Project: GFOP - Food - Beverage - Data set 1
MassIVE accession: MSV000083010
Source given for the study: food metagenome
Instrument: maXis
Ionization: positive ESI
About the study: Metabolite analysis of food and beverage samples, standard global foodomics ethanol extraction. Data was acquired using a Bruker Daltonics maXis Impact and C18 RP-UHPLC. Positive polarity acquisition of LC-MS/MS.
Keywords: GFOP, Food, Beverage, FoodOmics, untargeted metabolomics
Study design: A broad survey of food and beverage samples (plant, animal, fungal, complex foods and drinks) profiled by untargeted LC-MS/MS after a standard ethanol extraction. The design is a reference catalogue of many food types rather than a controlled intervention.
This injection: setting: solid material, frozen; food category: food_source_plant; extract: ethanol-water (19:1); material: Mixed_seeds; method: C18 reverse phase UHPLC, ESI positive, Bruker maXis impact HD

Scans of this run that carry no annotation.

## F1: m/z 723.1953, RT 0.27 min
381.0795 999
382.0830 148
383.0803 101
384.0839 11

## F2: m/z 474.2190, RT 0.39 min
86.0973 356
132.1021 999
133.0614 154
133.1050 101
136.0630 78
268.1041 38

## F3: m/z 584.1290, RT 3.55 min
379.0835 108
391.0783 84
399.0416 64
409.0948 80
423.0413 66
429.0549 85
431.0730 67
437.0863 65
441.0500 70
449.0873 98
459.0565 171
461.0860 80
467.0954 237
479.0967 116
491.0928 60
497.1059 293
509.1053 128
527.1130 157
533.1047 138
551.1188 389
569.1259 999
570.1315 224

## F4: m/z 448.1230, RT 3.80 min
106.0285 98
135.0452 56
149.0582 98
153.0541 999
163.0374 135
249.1504 53
271.0616 48
287.0543 143

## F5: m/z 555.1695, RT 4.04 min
85.0288 85
111.0057 78
127.0403 108
131.0505 133
147.0428 83
147.0791 93
173.0584 93
231.0653 234
255.0469 70
257.0447 71
257.0815 999
258.0850 222
264.0523 72
273.0769 156
283.0614 394
284.0644 72
377.1027 99
387.1238 222
388.1277 73
391.0851 92
403.1153 168
404.1168 90

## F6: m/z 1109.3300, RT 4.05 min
231.0657 67
232.0678 15
257.0808 999
258.0850 160
323.0940 13
361.1063 39
377.1013 61
387.1227 135
388.1244 27
393.1147 23
401.1205 18
403.1172 48
404.1126 15
409.0920 18
419.1322 80
420.1375 25
513.1533 20
529.1473 86
530.1489 25
665.1625 13
675.2021 12
691.2031 24

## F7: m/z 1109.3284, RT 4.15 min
231.0648 126
257.0812 999
258.0856 158
259.0864 27
299.0915 24
361.1078 93
377.0994 102
378.1030 18
387.1228 165
388.1255 35
393.1000 70
394.1035 19
401.1220 20
403.1188 41
419.1355 91
420.1404 32
513.1525 29
529.1490 93
530.1536 26
539.1391 20
633.1805 40
665.1605 21

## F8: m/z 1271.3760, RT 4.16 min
231.0666 78
257.0810 999
258.0828 137
259.0894 47
361.1061 47
362.1018 17
377.1025 43
378.1056 21
387.1234 135
388.1314 27
393.0999 33
401.1257 31
403.1186 37
409.0938 17
419.1331 127
420.1387 43
513.1578 44
521.1481 22
529.1518 46
581.1888 26
633.1775 16
675.2102 34

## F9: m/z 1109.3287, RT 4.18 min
231.0621 50
257.0807 999
258.0834 151
361.1078 56
377.1002 71
387.1228 147
388.1279 42
401.1119 15
403.1169 30
419.1342 82
420.1395 32
513.1490 19
529.1514 60
530.1463 17
555.1418 16
649.1877 20
657.1802 17
827.2387 19

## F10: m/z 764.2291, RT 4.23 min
107.0467 76
147.0782 69
173.0585 85
231.0651 160
257.0811 999
258.0840 166
259.0866 55
273.0756 87
274.0775 81
283.0603 87
361.1073 161
377.0992 62
387.1243 275
388.1226 104
393.1115 90
403.1130 111
513.1669 60

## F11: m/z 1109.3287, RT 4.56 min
231.0651 101
257.0808 999
258.0842 165
259.0866 20
273.0777 14
361.1069 48
377.1032 88
378.1051 17
387.1229 88
388.1264 20
393.1122 38
401.1234 18
403.1190 108
404.1226 25
409.0919 31
419.1344 135
420.1373 35
513.1572 23
529.1490 176
530.1530 58
691.2022 38
692.2065 17

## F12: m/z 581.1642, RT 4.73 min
178.9971 447
180.0020 49
197.0093 164
271.0610 51
299.0565 999
300.0601 205
301.0721 73
419.1150 116
